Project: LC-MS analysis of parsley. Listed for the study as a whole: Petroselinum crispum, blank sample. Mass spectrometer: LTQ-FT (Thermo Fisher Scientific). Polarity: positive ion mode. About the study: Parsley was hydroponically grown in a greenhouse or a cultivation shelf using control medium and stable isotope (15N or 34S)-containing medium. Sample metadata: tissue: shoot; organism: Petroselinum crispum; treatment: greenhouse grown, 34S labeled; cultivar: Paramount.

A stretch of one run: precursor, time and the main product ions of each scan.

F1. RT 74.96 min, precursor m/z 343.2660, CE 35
# dominant, above 70% of base peak
325.294
# trace, below 10%
307.239

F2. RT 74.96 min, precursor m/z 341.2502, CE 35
# dominant, above 70% of base peak
323.211
# trace, below 10%
121.064, 135.062, 147.045, 148.982, 160.918, 217.092, 247.248, 305.283

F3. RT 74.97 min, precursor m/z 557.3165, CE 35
# dominant, above 70% of base peak
540.212
# major, 30-70%
511.908, 541.133
# minor, 10-30%
267.289, 274.275, 343.073, 374.253, 406.691, 496.810, 499.727, 517.335, 522.512, 523.409, 539.564

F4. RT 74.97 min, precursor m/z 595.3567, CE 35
# dominant, above 70% of base peak
559.758
# minor, 10-30%
193.038, 210.059, 236.819, 253.039, 265.940, 297.890, 301.127, 322.951, 324.010, 325.045, 326.167, 463.047, 577.107

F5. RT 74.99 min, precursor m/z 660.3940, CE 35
# dominant, above 70% of base peak
463.367, 607.359
# major, 30-70%
445.350
# trace, below 10%
589.437, 642.232, 643.227

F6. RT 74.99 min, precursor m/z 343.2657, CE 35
# dominant, above 70% of base peak
325.302
# minor, 10-30%
314.334
# trace, below 10%
307.229

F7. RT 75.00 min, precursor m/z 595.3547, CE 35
# dominant, above 70% of base peak
559.551
# major, 30-70%
301.186
# minor, 10-30%
253.144, 254.115, 280.011, 298.070, 322.912, 323.961, 325.057, 326.087, 370.045, 397.680, 463.070, 577.278

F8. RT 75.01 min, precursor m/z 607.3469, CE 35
# dominant, above 70% of base peak
271.101
# major, 30-70%
395.321, 475.058, 589.304
# minor, 10-30%
267.128, 269.289, 339.196, 377.092, 463.327, 571.291
# trace, below 10%
285.247, 411.230, 529.351, 553.464

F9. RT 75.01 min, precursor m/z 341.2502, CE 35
# dominant, above 70% of base peak
323.228
# trace, below 10%
109.101, 120.916, 134.962, 149.010, 247.296, 251.099, 305.256, 313.267

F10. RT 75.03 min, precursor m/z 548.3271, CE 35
# dominant, above 70% of base peak
512.899
# major, 30-70%
251.071, 323.058
# minor, 10-30%
190.904, 207.042, 219.027, 234.994, 263.015, 279.031, 295.004, 307.063, 350.792, 512.127
# trace, below 10%
338.838

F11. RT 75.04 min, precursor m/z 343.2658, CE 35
# dominant, above 70% of base peak
325.269
# minor, 10-30%
314.344
# trace, below 10%
307.373

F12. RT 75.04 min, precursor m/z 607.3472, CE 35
# dominant, above 70% of base peak
271.072
# major, 30-70%
475.087
# minor, 10-30%
395.282, 463.393, 571.375, 589.247
# trace, below 10%
267.082, 269.269, 303.304, 321.240, 339.264, 377.325, 479.327, 533.436

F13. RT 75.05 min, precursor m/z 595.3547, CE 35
# dominant, above 70% of base peak
301.128, 559.414, 560.180
# major, 30-70%
236.843, 324.040, 366.930, 577.368
# minor, 10-30%
221.065, 235.955, 281.022, 325.127, 326.096, 368.131, 397.457

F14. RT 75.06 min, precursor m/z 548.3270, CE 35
# dominant, above 70% of base peak
512.956
# major, 30-70%
251.011, 322.921
# minor, 10-30%
191.106, 206.953, 219.013, 235.107, 263.070, 278.996, 295.039, 350.912, 512.035
# trace, below 10%
394.829, 412.908

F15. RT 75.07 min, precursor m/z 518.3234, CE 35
# dominant, above 70% of base peak
184.005
# major, 30-70%
500.320

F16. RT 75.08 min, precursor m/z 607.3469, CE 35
# dominant, above 70% of base peak
270.976
# major, 30-70%
395.247, 475.125, 589.425
# minor, 10-30%
267.246, 285.147, 339.325, 377.248, 463.260, 571.299
# trace, below 10%
195.050, 269.203, 529.332, 553.338

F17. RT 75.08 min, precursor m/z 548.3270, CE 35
# dominant, above 70% of base peak
513.004
# major, 30-70%
250.960, 323.027
# minor, 10-30%
190.898, 207.030, 219.001, 234.936, 262.983, 278.943, 295.006, 512.201, 513.968
# trace, below 10%
324.149, 350.902

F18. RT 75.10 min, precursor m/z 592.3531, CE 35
# dominant, above 70% of base peak
556.850
# major, 30-70%
191.058, 218.976, 234.988, 251.092, 263.100, 323.058, 367.008
# minor, 10-30%
207.031, 278.930, 295.096, 350.794, 394.823, 412.859

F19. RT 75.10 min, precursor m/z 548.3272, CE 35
# dominant, above 70% of base peak
512.850
# major, 30-70%
251.104, 322.980
# minor, 10-30%
191.028, 207.101, 219.084, 234.902, 263.075, 278.900, 295.065, 350.969, 512.098
# trace, below 10%
412.936, 470.819

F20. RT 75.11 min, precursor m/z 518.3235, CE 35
# dominant, above 70% of base peak
184.017
# major, 30-70%
500.339

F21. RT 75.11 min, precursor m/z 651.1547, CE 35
# dominant, above 70% of base peak
271.008
# major, 30-70%
519.060
# trace, below 10%
433.018, 475.270, 565.188

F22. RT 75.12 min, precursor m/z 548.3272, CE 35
# dominant, above 70% of base peak
512.885
# minor, 10-30%
207.083, 219.088, 234.906, 251.010, 263.011, 278.953, 294.922, 323.098, 350.898, 513.975
# trace, below 10%
191.019, 470.677, 511.907

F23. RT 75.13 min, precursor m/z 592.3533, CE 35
# dominant, above 70% of base peak
323.170, 557.024
# major, 30-70%
191.013, 206.975, 219.115, 234.922, 250.992, 263.126, 278.945, 366.975, 556.295
# minor, 10-30%
295.109, 350.967, 412.910

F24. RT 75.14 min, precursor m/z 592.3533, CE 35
# dominant, above 70% of base peak
557.790
# major, 30-70%
234.926, 322.977, 323.995
# minor, 10-30%
190.963, 208.054, 235.975, 251.024, 252.058, 263.011, 264.008, 278.969, 367.192, 368.079

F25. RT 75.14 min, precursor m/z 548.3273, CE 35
# dominant, above 70% of base peak
512.877
# major, 30-70%
251.033, 322.933
# minor, 10-30%
191.028, 207.043, 219.011, 234.920, 263.014, 278.915, 294.959, 350.852, 512.173, 513.951
# trace, below 10%
470.777

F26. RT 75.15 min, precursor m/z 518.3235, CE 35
# dominant, above 70% of base peak
183.958
# major, 30-70%
500.429

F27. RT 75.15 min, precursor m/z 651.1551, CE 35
# dominant, above 70% of base peak
271.064
# major, 30-70%
519.119
# trace, below 10%
403.234, 432.954, 564.971

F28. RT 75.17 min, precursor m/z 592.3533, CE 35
# dominant, above 70% of base peak
323.043, 556.957
# major, 30-70%
190.998, 219.043, 234.996, 251.014, 278.949, 366.977
# minor, 10-30%
207.113, 263.020, 294.953, 350.750, 412.692, 556.028

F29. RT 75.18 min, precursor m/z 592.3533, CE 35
# dominant, above 70% of base peak
557.977
# major, 30-70%
235.020, 252.035, 322.948, 324.068
# minor, 10-30%
191.136, 208.050, 236.038, 250.994, 263.075, 264.041, 294.921, 296.018, 368.185

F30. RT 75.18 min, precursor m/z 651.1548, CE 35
# dominant, above 70% of base peak
271.076
# major, 30-70%
519.157
# trace, below 10%
403.260, 433.003, 475.204, 565.034

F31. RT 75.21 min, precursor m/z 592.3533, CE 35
# dominant, above 70% of base peak
557.837
# major, 30-70%
190.968, 234.862, 252.041, 322.949, 323.992
# minor, 10-30%
207.093, 251.032, 278.931, 280.057, 351.274, 366.919, 368.123, 414.083

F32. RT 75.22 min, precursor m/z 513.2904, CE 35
# dominant, above 70% of base peak
495.207
# major, 30-70%
237.168, 324.999, 351.222, 379.111, 380.187, 397.042, 423.239, 453.464, 466.929, 469.344, 471.040, 471.920, 496.265

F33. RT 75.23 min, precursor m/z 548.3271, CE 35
# dominant, above 70% of base peak
513.897
# major, 30-70%
514.961
# minor, 10-30%
207.046, 234.997, 250.996, 252.061, 253.133, 295.964, 322.885, 323.961, 324.969, 513.023
# trace, below 10%
208.020, 351.851

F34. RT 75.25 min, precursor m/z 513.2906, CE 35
# dominant, above 70% of base peak
495.460
# major, 30-70%
323.300, 423.671, 424.345, 439.901, 469.879, 477.408, 489.110
# minor, 10-30%
193.152, 195.040, 197.070, 260.822, 265.230, 286.097

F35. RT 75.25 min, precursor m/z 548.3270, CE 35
# dominant, above 70% of base peak
513.902
# major, 30-70%
322.890, 514.998
# minor, 10-30%
190.972, 206.984, 209.148, 234.965, 251.045, 252.084, 253.167, 278.933, 296.031, 324.051, 324.973

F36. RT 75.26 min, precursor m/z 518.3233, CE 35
# dominant, above 70% of base peak
184.061, 501.313
# major, 30-70%
271.029
# minor, 10-30%
185.092, 433.122
# trace, below 10%
475.191

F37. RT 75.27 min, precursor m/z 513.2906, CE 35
# dominant, above 70% of base peak
495.266
# major, 30-70%
432.800
# minor, 10-30%
209.166, 279.158, 293.181, 321.146, 395.370, 404.428, 425.381, 431.962, 471.216, 477.402, 481.399, 496.579

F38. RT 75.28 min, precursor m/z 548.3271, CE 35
# dominant, above 70% of base peak
513.913, 514.914
# minor, 10-30%
190.973, 207.026, 208.084, 234.904, 251.006, 252.068, 253.102, 278.891, 323.124, 323.928, 325.054, 513.127

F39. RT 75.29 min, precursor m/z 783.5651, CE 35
# dominant, above 70% of base peak
403.109, 503.403, 521.100, 621.570
# major, 30-70%
345.143, 383.191, 537.524, 601.205, 650.750, 701.614, 737.417
# minor, 10-30%
451.994, 499.563, 729.757

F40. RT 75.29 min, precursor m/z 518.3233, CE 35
# dominant, above 70% of base peak
183.996, 501.386
# major, 30-70%
271.159
# minor, 10-30%
185.039, 433.111
# trace, below 10%
474.842, 500.471

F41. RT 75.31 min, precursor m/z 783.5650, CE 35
# dominant, above 70% of base peak
521.312, 651.156
# major, 30-70%
375.408, 621.388, 738.990, 765.185
# minor, 10-30%
271.023, 274.295, 307.175, 403.059, 500.954, 503.878, 728.387, 740.111

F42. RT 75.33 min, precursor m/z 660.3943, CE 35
# dominant, above 70% of base peak
608.355
# major, 30-70%
464.344
# minor, 10-30%
446.468, 463.240
# trace, below 10%
445.798, 590.389, 642.633, 643.417

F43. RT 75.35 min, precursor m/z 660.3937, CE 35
# dominant, above 70% of base peak
463.376, 607.361
# minor, 10-30%
445.365
# trace, below 10%
589.484, 624.951, 642.392

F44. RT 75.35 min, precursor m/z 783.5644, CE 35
# dominant, above 70% of base peak
519.198, 765.519
# major, 30-70%
475.190, 651.000, 654.045, 667.386
# minor, 10-30%
469.975, 500.551, 503.386, 559.506, 580.377, 651.628, 723.595, 757.722

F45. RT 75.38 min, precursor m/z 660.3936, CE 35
# dominant, above 70% of base peak
463.393, 607.283
# minor, 10-30%
445.386
# trace, below 10%
624.514, 625.479

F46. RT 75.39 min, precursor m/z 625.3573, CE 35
# dominant, above 70% of base peak
607.263
# major, 30-70%
339.132
# minor, 10-30%
321.212, 437.344, 565.310, 567.331, 579.685, 589.514
# trace, below 10%
269.195, 311.188, 337.078, 357.128, 455.226, 616.324

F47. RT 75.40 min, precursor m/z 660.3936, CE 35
# dominant, above 70% of base peak
464.397, 608.402
# major, 30-70%
463.430
# minor, 10-30%
445.532, 446.495, 607.794, 643.231
# trace, below 10%
375.338, 471.403, 517.953, 603.560, 620.079, 626.279, 642.518

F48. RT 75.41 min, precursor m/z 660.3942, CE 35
# dominant, above 70% of base peak
463.380, 607.283
# minor, 10-30%
445.394
# trace, below 10%
427.276, 624.932

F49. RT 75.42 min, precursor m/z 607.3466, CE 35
# dominant, above 70% of base peak
464.274
# major, 30-70%
271.061, 339.232, 395.235, 475.202, 571.384, 589.317
# minor, 10-30%
267.168, 269.276, 321.188, 377.336, 463.284, 529.290, 553.423

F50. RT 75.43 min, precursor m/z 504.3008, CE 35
# dominant, above 70% of base peak
468.857
# major, 30-70%
251.064
# minor, 10-30%
207.035, 338.782, 426.838
# trace, below 10%
191.040, 263.084, 278.971, 294.889, 351.016, 395.081, 397.072, 426.054, 467.974

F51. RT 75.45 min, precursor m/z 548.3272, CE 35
# dominant, above 70% of base peak
512.874
# major, 30-70%
251.066, 323.032
# minor, 10-30%
191.003, 207.007, 219.067, 234.991, 263.031, 278.897, 295.106, 350.889, 512.099
# trace, below 10%
306.967, 394.901

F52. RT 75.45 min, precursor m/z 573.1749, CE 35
# dominant, above 70% of base peak
287.146
# major, 30-70%
554.597, 555.300
# minor, 10-30%
202.939, 207.059, 286.126, 368.252, 373.287, 389.301, 429.838, 512.487, 526.778, 537.539, 543.317

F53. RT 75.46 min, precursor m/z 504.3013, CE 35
# dominant, above 70% of base peak
469.029
# major, 30-70%
251.097
# minor, 10-30%
206.941, 263.070, 278.952, 295.041, 338.775, 426.930, 468.403
# trace, below 10%
191.035, 219.061, 307.084, 350.870, 397.041

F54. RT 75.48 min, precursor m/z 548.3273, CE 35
# dominant, above 70% of base peak
512.906
# major, 30-70%
251.086, 322.983
# minor, 10-30%
190.893, 207.051, 218.998, 235.107, 263.006, 279.003, 294.855, 350.875
# trace, below 10%
306.972, 412.871, 511.757

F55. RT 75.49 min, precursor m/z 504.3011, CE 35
# dominant, above 70% of base peak
468.890
# minor, 10-30%
207.042, 250.966
# trace, below 10%
190.966, 219.046, 263.080, 278.870, 295.083, 338.174, 338.940, 350.939, 396.943, 426.731, 467.690

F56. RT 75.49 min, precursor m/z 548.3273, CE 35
# dominant, above 70% of base peak
512.944
# major, 30-70%
251.036, 322.958
# minor, 10-30%
191.060, 207.064, 218.973, 235.027, 263.088, 278.937, 294.921, 350.871, 512.189, 513.900
# trace, below 10%
470.937

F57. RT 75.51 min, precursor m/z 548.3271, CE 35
# dominant, above 70% of base peak
512.935
# major, 30-70%
251.020, 322.974
# minor, 10-30%
190.976, 207.094, 219.040, 235.027, 262.984, 279.034, 294.901, 350.844, 512.007
# trace, below 10%
306.878, 412.790

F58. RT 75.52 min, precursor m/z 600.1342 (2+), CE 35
# dominant, above 70% of base peak
457.025
# trace, below 10%
515.422

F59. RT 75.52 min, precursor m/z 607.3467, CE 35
# dominant, above 70% of base peak
464.310
# major, 30-70%
271.151, 395.327, 463.439, 589.287
# minor, 10-30%
267.241, 269.184, 321.259, 339.216, 377.248, 475.166, 571.433
# trace, below 10%
195.090, 533.319

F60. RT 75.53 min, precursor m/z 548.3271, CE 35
# dominant, above 70% of base peak
512.861
# major, 30-70%
251.030, 322.864, 513.972
# minor, 10-30%
191.009, 206.977, 234.906, 262.996, 279.030, 295.006, 350.898
# trace, below 10%
218.948, 252.006, 512.053

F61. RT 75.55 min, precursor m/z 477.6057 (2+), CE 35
# dominant, above 70% of base peak
459.347, 669.032
# major, 30-70%
273.158, 285.638, 286.602, 456.652
# minor, 10-30%
269.278, 272.143, 334.045, 336.281, 387.048, 403.203, 416.102, 447.276

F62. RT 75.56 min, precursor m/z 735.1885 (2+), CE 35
# dominant, above 70% of base peak
592.013

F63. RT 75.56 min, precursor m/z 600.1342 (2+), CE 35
# dominant, above 70% of base peak
457.124
# trace, below 10%
515.382

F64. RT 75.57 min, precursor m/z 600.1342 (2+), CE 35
# dominant, above 70% of base peak
457.242

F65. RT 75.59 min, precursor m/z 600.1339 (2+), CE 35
# dominant, above 70% of base peak
457.064
# trace, below 10%
515.413

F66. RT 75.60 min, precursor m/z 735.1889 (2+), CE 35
# dominant, above 70% of base peak
592.010

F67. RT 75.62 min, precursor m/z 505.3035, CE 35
# dominant, above 70% of base peak
469.870
# minor, 10-30%
207.016, 208.112, 251.065, 252.083, 339.940, 469.085
# trace, below 10%
264.131, 278.996, 280.065, 296.016, 350.962, 352.043, 427.751

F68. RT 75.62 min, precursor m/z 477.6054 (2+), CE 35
# dominant, above 70% of base peak
669.041
# major, 30-70%
335.258, 459.337, 460.301
# minor, 10-30%
273.154, 286.157, 375.044, 393.239
# trace, below 10%
271.204, 272.307, 275.026, 389.303, 438.879, 443.592

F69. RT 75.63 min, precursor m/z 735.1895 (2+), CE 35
# dominant, above 70% of base peak
592.142

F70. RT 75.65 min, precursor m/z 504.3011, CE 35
# dominant, above 70% of base peak
469.849
# minor, 10-30%
207.986, 250.993, 252.031, 468.956
# trace, below 10%
207.016, 278.889, 294.953, 296.074, 338.819, 339.835, 351.866, 395.924, 427.900

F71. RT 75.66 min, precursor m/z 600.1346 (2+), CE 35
# dominant, above 70% of base peak
457.272

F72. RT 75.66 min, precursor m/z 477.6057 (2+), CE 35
# dominant, above 70% of base peak
669.023
# major, 30-70%
286.191, 335.359, 455.610, 459.366
# minor, 10-30%
267.097, 272.128, 334.110, 389.242, 402.256, 403.080, 426.161, 460.296, 463.077

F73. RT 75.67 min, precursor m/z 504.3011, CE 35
# dominant, above 70% of base peak
469.891
# minor, 10-30%
208.115, 250.977, 252.050, 469.063
# trace, below 10%
207.001, 279.017, 294.989, 296.024, 339.065, 339.901, 351.718, 398.106, 427.856

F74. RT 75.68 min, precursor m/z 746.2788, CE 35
# dominant, above 70% of base peak
459.271, 573.536, 602.677, 727.521, 728.358
# major, 30-70%
353.203, 414.150, 487.311, 502.377, 664.543, 665.484, 682.310, 702.428, 704.262

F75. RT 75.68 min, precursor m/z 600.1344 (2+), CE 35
# dominant, above 70% of base peak
457.287

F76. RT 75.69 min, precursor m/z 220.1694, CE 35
# dominant, above 70% of base peak
121.945
# minor, 10-30%
105.045

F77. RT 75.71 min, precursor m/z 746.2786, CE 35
# dominant, above 70% of base peak
573.770
# major, 30-70%
323.104, 344.242, 463.244, 530.575, 534.856, 539.075, 564.623, 569.150, 601.368, 602.071, 638.018, 665.122, 682.294

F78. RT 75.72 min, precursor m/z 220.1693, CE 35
# dominant, above 70% of base peak
121.967
# minor, 10-30%
104.926

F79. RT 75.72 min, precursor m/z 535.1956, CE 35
# dominant, above 70% of base peak
489.268, 491.039
# major, 30-70%
163.040, 177.001, 340.990, 373.087, 476.313, 477.233, 517.355, 519.883
# minor, 10-30%
425.411, 457.064, 461.257, 473.927

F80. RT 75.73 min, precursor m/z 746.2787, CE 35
# dominant, above 70% of base peak
602.342
# major, 30-70%
313.016, 339.364, 516.992, 563.940, 573.514, 681.985
# minor, 10-30%
366.950, 488.249, 535.128, 567.476, 585.520, 603.666, 705.140

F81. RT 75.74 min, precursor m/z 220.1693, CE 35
# dominant, above 70% of base peak
121.961
# minor, 10-30%
104.995

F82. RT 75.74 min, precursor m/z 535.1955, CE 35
# dominant, above 70% of base peak
373.114, 491.111
# major, 30-70%
163.061, 176.984, 286.930, 476.197, 489.162, 517.236
# minor, 10-30%
340.803, 448.791, 477.569, 492.248, 502.082, 516.459

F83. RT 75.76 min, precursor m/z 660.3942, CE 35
# dominant, above 70% of base peak
463.286, 607.356
# minor, 10-30%
445.421
# trace, below 10%
589.310, 625.131

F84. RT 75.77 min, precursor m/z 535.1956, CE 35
# dominant, above 70% of base peak
491.125
# major, 30-70%
373.120, 475.720, 477.477, 489.278, 516.221, 517.290, 520.148
# minor, 10-30%
162.969, 177.031, 340.956, 343.118, 476.551, 518.276

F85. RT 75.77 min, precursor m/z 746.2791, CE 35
# dominant, above 70% of base peak
523.232, 729.737
# major, 30-70%
228.867, 503.289, 530.563, 531.331, 557.642, 603.820, 615.428, 649.378
# minor, 10-30%
296.353, 431.363, 562.704, 663.951

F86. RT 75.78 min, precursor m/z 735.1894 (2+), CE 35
# dominant, above 70% of base peak
592.074

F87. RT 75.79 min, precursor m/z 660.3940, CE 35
# dominant, above 70% of base peak
463.349, 607.315
# minor, 10-30%
445.443
# trace, below 10%
589.280, 625.360

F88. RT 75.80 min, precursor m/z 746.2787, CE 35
# dominant, above 70% of base peak
437.379, 729.322
# major, 30-70%
372.939, 441.180, 460.462, 551.250, 631.471, 635.338, 730.202, 732.336
# minor, 10-30%
547.543, 598.590, 687.265, 728.500

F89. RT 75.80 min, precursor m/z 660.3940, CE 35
# dominant, above 70% of base peak
608.426
# major, 30-70%
464.285
# minor, 10-30%
446.406, 463.247
# trace, below 10%
375.237, 445.498, 572.226, 607.655, 626.173, 643.387

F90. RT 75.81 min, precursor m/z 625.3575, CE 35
# dominant, above 70% of base peak
607.286
# minor, 10-30%
279.235, 287.071, 293.205, 339.132, 351.292, 361.371, 395.185, 413.383, 463.416, 469.277, 565.083, 567.372
# trace, below 10%
437.207

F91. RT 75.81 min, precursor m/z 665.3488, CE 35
# dominant, above 70% of base peak
453.269
